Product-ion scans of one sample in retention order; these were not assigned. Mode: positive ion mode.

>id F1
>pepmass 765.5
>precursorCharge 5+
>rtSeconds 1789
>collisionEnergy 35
# 质荷比;相对强度
928.0;1.000
923.5;0.379
930.9;0.173
927.3;0.161
899.7;0.150
902.6;0.121
903.3;0.108
920.9;0.088
1165.1;0.074
736.9;0.073
742.6;0.068
895.2;0.062
739.0;0.059
919.6;0.054
END

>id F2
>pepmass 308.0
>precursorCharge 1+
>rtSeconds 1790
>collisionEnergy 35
# 质荷比;相对强度
307.9;1.000
279.9;0.728
243.9;0.416
265.8;0.328
201.9;0.133
290.1;0.059
245.0;0.052
209.0;0.034
207.9;0.029
174.9;0.022
291.0;0.022
END

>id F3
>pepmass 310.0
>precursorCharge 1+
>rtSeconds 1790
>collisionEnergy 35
# 质荷比;相对强度
309.8;1.000
281.9;0.769
267.8;0.318
246.0;0.222
244.0;0.150
203.9;0.075
292.1;0.068
245.3;0.056
113.9;0.037
247.1;0.030
201.9;0.027
END

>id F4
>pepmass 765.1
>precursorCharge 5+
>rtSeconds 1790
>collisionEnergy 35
# 质荷比;相对强度
928.0;1.000
923.6;0.350
899.7;0.152
903.1;0.138
742.6;0.093
1199.0;0.079
920.9;0.074
930.6;0.070
931.2;0.067
1164.9;0.061
1165.9;0.056
895.2;0.047
929.0;0.045
919.8;0.044
END

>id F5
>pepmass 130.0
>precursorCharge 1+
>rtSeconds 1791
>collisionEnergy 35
# 质荷比;相对强度
129.8;1.000
83.8;0.243
111.9;0.010
109.7;0.010
END

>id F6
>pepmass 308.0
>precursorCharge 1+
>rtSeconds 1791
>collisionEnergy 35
# 质荷比;相对强度
308.0;1.000
279.9;0.759
243.9;0.383
265.8;0.315
201.9;0.123
245.0;0.076
290.0;0.064
208.0;0.034
291.2;0.029
209.0;0.027
174.8;0.024
END

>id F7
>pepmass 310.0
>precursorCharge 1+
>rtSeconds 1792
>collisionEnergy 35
# 质荷比;相对强度
309.9;1.000
281.9;0.858
267.9;0.350
246.0;0.232
243.9;0.120
292.0;0.063
203.9;0.055
245.4;0.043
201.9;0.037
247.0;0.033
END

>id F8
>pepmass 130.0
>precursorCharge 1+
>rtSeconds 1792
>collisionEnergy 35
# 质荷比;相对强度
129.8;1.000
83.8;0.231
111.9;0.008
101.9;0.008
END

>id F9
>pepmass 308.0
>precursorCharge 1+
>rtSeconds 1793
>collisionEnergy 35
# 质荷比;相对强度
307.9;1.000
279.9;0.792
243.9;0.424
265.8;0.320
201.9;0.087
245.0;0.061
290.1;0.056
208.1;0.031
END

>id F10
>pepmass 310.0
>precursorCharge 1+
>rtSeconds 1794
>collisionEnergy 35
# 质荷比;相对强度
309.9;1.000
281.9;0.752
267.8;0.342
245.9;0.284
243.9;0.142
203.9;0.079
292.0;0.061
201.9;0.039
207.9;0.030
247.0;0.025
114.0;0.023
END

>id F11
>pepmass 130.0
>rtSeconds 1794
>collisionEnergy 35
# 质荷比;相对强度
129.8;1.000
83.8;0.237
END

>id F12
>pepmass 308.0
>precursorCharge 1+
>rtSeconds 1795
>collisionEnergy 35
# 质荷比;相对强度
307.9;1.000
279.8;0.707
243.9;0.372
265.8;0.330
201.9;0.108
244.9;0.061
289.9;0.054
209.0;0.038
208.0;0.030
291.0;0.026
END

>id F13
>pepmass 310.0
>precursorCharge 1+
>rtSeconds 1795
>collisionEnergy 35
# 质荷比;相对强度
309.9;1.000
281.9;0.867
267.9;0.451
246.0;0.317
244.0;0.163
203.9;0.081
292.1;0.059
201.8;0.045
113.9;0.032
247.0;0.030
207.9;0.030
245.0;0.028
208.9;0.028
END

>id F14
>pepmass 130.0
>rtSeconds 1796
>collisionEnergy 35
# 质荷比;相对强度
129.9;1.000
83.8;0.229
111.9;0.007
END

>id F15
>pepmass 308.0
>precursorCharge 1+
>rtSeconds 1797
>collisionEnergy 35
# 质荷比;相对强度
307.9;1.000
279.9;0.746
243.9;0.396
265.9;0.354
201.9;0.115
245.0;0.061
290.1;0.050
209.0;0.029
174.8;0.029
207.9;0.025
END

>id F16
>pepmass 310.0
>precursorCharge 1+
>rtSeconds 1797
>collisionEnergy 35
# 质荷比;相对强度
309.9;1.000
281.9;0.752
267.9;0.325
245.9;0.280
243.9;0.123
203.9;0.068
292.0;0.057
201.9;0.056
247.0;0.050
113.9;0.025
END

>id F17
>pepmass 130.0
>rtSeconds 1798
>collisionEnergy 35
# 质荷比;相对强度
129.8;1.000
83.8;0.236
101.9;0.009
END

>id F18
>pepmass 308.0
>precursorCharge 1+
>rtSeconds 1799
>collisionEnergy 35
# 质荷比;相对强度
307.9;1.000
279.9;0.797
244.0;0.453
265.9;0.352
201.9;0.129
244.9;0.073
290.0;0.065
209.0;0.051
290.9;0.027
208.0;0.026
END

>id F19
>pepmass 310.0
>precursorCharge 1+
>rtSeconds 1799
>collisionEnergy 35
# 质荷比;相对强度
309.9;1.000
281.9;0.733
267.9;0.295
245.9;0.243
243.9;0.125
203.8;0.069
292.0;0.063
247.0;0.028
201.8;0.026
END

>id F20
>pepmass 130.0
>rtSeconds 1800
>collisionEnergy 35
# 质荷比;相对强度
129.8;1.000
83.8;0.248
111.9;0.010
102.0;0.008
END

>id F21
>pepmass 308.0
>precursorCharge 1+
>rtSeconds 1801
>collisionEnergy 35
# 质荷比;相对强度
308.0;1.000
279.9;0.812
243.9;0.445
265.8;0.330
245.0;0.087
201.8;0.084
290.0;0.035
208.9;0.032
208.0;0.030
291.0;0.029
END

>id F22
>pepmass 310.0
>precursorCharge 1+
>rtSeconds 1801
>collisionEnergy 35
# 质荷比;相对强度
309.9;1.000
281.9;0.709
267.8;0.304
245.9;0.266
243.9;0.111
292.1;0.068
203.9;0.061
247.0;0.039
201.9;0.034
END

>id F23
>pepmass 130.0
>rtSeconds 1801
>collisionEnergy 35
# 质荷比;相对强度
129.8;1.000
83.8;0.239
111.9;0.009
101.9;0.008
END

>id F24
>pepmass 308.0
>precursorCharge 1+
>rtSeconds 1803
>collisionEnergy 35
# 质荷比;相对强度
307.9;1.000
279.9;0.626
243.9;0.379
265.9;0.317
201.8;0.094
290.1;0.062
245.1;0.044
209.0;0.032
208.0;0.029
281.0;0.022
174.8;0.022
END

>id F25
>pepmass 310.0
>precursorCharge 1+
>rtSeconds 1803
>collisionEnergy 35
# 质荷比;相对强度
309.9;1.000
281.9;0.827
267.8;0.365
246.0;0.242
244.0;0.123
203.9;0.080
292.0;0.077
245.2;0.041
247.1;0.038
113.8;0.031
208.0;0.029
201.9;0.026
END

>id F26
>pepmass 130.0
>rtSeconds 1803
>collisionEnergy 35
# 质荷比;相对强度
129.8;1.000
83.8;0.239
112.0;0.008
END

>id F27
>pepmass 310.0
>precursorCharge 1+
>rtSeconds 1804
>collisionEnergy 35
# 质荷比;相对强度
309.9;1.000
281.9;0.782
267.9;0.291
245.8;0.279
244.0;0.141
203.9;0.070
292.1;0.052
201.9;0.037
208.0;0.024
END

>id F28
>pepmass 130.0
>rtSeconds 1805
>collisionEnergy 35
# 质荷比;相对强度
129.9;1.000
83.8;0.235
112.0;0.008
END

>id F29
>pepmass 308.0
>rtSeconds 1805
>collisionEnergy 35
# 质荷比;相对强度
307.9;1.000
279.9;0.783
243.9;0.443
265.8;0.355
201.9;0.099
290.1;0.070
245.0;0.063
207.9;0.036
281.0;0.035
208.9;0.033
291.1;0.027
END

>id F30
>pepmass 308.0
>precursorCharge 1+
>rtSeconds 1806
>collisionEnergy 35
# 质荷比;相对强度
307.9;1.000
279.9;0.798
243.9;0.460
265.9;0.309
201.9;0.096
289.9;0.055
245.0;0.049
209.0;0.033
207.9;0.032
280.9;0.029
290.8;0.026
END

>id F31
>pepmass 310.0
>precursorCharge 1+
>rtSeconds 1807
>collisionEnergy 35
# 质荷比;相对强度
309.9;1.000
281.9;0.812
245.9;0.302
267.9;0.293
244.0;0.124
203.9;0.072
292.1;0.051
201.9;0.040
245.3;0.038
113.9;0.037
208.9;0.034
207.9;0.032
END

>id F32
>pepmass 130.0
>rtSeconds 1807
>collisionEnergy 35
# 质荷比;相对强度
129.8;1.000
83.8;0.227
111.9;0.008
END

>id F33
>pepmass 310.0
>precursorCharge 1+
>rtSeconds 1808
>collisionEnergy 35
# 质荷比;相对强度
309.9;1.000
281.9;0.766
267.9;0.352
245.9;0.316
244.0;0.139
203.9;0.071
291.9;0.060
201.8;0.046
247.0;0.034
END

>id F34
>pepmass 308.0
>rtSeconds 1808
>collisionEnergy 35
# 质荷比;相对强度
307.9;1.000
279.9;0.743
243.9;0.394
265.8;0.302
290.1;0.104
201.9;0.102
245.0;0.056
208.0;0.034
209.0;0.029
END

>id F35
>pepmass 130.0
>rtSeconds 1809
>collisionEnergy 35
# 质荷比;相对强度
129.9;1.000
83.8;0.230
111.8;0.011
END

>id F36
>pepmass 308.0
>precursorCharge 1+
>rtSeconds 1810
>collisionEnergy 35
# 质荷比;相对强度
308.0;1.000
279.9;0.783
243.9;0.384
265.9;0.347
201.8;0.121
245.0;0.061
290.1;0.059
209.0;0.039
208.1;0.030
175.0;0.026
END

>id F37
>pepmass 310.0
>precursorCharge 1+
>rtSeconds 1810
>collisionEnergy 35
# 质荷比;相对强度
309.9;1.000
281.9;0.792
267.9;0.313
245.9;0.285
243.9;0.133
292.1;0.072
204.0;0.068
247.0;0.032
208.0;0.030
202.0;0.025
END

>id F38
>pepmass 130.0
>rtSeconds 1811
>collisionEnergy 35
# 质荷比;相对强度
129.9;1.000
83.8;0.232
111.9;0.011
102.0;0.009
END

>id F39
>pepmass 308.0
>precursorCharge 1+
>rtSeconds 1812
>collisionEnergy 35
# 质荷比;相对强度
307.9;1.000
279.9;0.684
243.9;0.431
265.8;0.292
201.9;0.105
290.1;0.057
245.1;0.042
208.0;0.039
208.9;0.034
281.1;0.024
END

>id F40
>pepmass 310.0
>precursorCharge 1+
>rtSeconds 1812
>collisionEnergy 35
# 质荷比;相对强度
309.8;1.000
281.9;0.813
267.8;0.331
245.9;0.245
243.9;0.128
203.9;0.064
292.2;0.061
247.0;0.038
245.1;0.033
202.0;0.029
END

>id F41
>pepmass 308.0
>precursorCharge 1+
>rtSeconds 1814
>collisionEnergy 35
# 质荷比;相对强度
307.9;1.000
279.9;0.662
243.9;0.407
265.9;0.294
202.0;0.104
245.0;0.059
290.0;0.052
209.0;0.031
208.0;0.031
END

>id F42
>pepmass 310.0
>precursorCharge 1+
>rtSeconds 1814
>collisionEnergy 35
# 质荷比;相对强度
309.9;1.000
281.9;0.848
267.8;0.351
246.0;0.286
244.0;0.147
203.9;0.079
292.1;0.054
247.0;0.037
201.9;0.034
245.2;0.033
176.8;0.030
END

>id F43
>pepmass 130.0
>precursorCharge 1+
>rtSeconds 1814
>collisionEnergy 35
# 质荷比;相对强度
129.8;1.000
83.8;0.236
END

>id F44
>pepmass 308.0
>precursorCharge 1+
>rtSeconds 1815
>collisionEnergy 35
# 质荷比;相对强度
307.9;1.000
279.9;0.744
243.9;0.392
265.9;0.298
202.0;0.089
245.0;0.082
290.1;0.054
209.0;0.027
208.0;0.023
281.0;0.023
END

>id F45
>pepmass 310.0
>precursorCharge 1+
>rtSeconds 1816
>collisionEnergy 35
# 质荷比;相对强度
309.8;1.000
281.9;0.783
267.8;0.340
245.9;0.302
244.0;0.120
203.9;0.088
292.0;0.062
201.9;0.042
208.9;0.029
113.9;0.026
END

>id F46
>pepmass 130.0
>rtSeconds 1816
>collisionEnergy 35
# 质荷比;相对强度
129.8;1.000
83.8;0.228
111.9;0.010
101.9;0.007
END

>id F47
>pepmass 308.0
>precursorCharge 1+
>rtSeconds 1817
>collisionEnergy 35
# 质荷比;相对强度
307.9;1.000
279.9;0.753
243.9;0.411
265.8;0.330
201.9;0.104
290.1;0.062
245.0;0.060
208.0;0.026
END

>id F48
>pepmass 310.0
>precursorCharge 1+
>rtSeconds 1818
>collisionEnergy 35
# 质荷比;相对强度
309.9;1.000
281.9;0.859
267.8;0.307
246.0;0.228
243.9;0.141
203.8;0.073
292.0;0.071
245.4;0.056
246.9;0.041
201.9;0.028
207.9;0.026
209.0;0.026
END

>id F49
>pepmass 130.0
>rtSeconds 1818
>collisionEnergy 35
# 质荷比;相对强度
129.9;1.000
83.7;0.231
111.9;0.007
END

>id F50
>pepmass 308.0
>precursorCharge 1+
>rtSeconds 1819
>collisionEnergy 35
# 质荷比;相对强度
307.9;1.000
279.9;0.747
243.9;0.432
265.8;0.319
201.9;0.101
245.0;0.076
290.1;0.051
209.0;0.045
208.0;0.035
END

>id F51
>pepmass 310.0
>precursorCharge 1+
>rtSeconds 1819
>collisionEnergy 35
# 质荷比;相对强度
309.9;1.000
281.9;0.742
267.9;0.313
246.0;0.260
243.9;0.127
203.8;0.090
292.0;0.080
247.0;0.045
201.9;0.033
208.9;0.026
113.8;0.025
245.0;0.024
END

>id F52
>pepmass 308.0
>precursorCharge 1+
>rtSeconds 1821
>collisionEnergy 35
# 质荷比;相对强度
307.9;1.000
279.9;0.704
243.9;0.431
265.8;0.322
201.9;0.121
245.0;0.076
209.0;0.051
290.2;0.042
207.8;0.040
174.8;0.028
280.9;0.022
END

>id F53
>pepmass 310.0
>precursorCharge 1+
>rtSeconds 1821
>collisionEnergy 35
# 质荷比;相对强度
309.9;1.000
281.9;0.790
267.8;0.341
246.0;0.309
244.0;0.130
203.8;0.076
292.1;0.053
247.1;0.040
245.0;0.029
202.0;0.027
END

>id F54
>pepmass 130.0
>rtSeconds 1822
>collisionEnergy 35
# 质荷比;相对强度
129.8;1.000
83.8;0.234
111.9;0.009
101.9;0.009
END

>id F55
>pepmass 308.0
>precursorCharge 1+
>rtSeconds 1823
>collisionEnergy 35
# 质荷比;相对强度
307.9;1.000
279.9;0.798
243.9;0.441
265.9;0.336
201.9;0.105
245.0;0.051
290.1;0.037
209.0;0.035
207.9;0.029
291.0;0.027
END

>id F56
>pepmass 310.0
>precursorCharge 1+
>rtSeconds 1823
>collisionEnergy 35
# 质荷比;相对强度
309.9;1.000
281.9;0.807
267.8;0.367
245.9;0.256
243.9;0.130
203.8;0.092
292.0;0.069
247.0;0.046
202.0;0.040
245.3;0.035
113.9;0.029
208.1;0.028
END

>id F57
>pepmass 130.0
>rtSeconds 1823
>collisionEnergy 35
# 质荷比;相对强度
129.8;1.000
83.8;0.234
101.9;0.009
END

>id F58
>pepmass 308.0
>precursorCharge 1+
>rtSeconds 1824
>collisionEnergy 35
# 质荷比;相对强度
307.9;1.000
279.9;0.776
243.9;0.405
265.8;0.353
201.8;0.094
244.9;0.068
290.0;0.065
209.0;0.046
208.0;0.039
280.9;0.023
END

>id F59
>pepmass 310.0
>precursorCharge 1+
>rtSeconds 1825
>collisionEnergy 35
# 质荷比;相对强度
309.9;1.000
281.9;0.800
267.9;0.394
245.9;0.255
244.0;0.130
203.9;0.065
245.3;0.059
292.1;0.058
201.9;0.045
113.9;0.038
247.0;0.032
END

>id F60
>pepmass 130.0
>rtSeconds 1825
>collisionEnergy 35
# 质荷比;相对强度
129.8;1.000
83.8;0.235
111.9;0.010
END

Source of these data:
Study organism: Solanum lycopersicum
MS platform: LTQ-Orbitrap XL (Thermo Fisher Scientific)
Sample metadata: isolate: KTP001; dev stage: stage 4 fruit; tissue: fruit
Study: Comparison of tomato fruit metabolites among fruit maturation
